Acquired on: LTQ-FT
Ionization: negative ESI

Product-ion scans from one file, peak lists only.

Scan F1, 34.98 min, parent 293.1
+, <5%: 119.0
++, 5-20%: 275.2,173.0,128.1,113.0,100.9
++++, >50%: 131.0

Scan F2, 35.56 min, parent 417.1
+, <5%: 357.1,167.1
++, 5-20%: 385.2,371.0,267.1,227.1,194.1
+++, 20-50%: 399.3,249.1,207.0
++++, >50%: 209.1

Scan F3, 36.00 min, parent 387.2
+, <5%: 341.2
++, 5-20%: 207.1
+++, 20-50%: 369.3
++++, >50%: 225.1,163.1

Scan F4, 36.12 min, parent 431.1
++, 5-20%: 413.3,269.1,251.1
+++, 20-50%: 223.1
++++, >50%: 385.2,195.0

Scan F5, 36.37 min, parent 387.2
++, 5-20%: 369.2
+++, 20-50%: 163.1
++++, >50%: 225.0

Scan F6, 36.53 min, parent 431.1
+++, 20-50%: 223.1
++++, >50%: 385.1

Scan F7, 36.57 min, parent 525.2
++, 5-20%: 465.3,345.2,301.2
+++, 20-50%: 481.3,405.3
++++, >50%: 363.3

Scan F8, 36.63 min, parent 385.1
+, <5%: 191.0
++++, >50%: 223.0

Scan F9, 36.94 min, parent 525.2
++, 5-20%: 465.3
+++, 20-50%: 405.2
++++, >50%: 363.2

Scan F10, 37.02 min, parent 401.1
++, 5-20%: 369.2,249.0,239.1,211.1,137.0
+++, 20-50%: 325.2
++++, >50%: 281.1,263.1

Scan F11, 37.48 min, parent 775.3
++++, >50%: 387.3

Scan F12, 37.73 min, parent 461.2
++++, >50%: 415.3
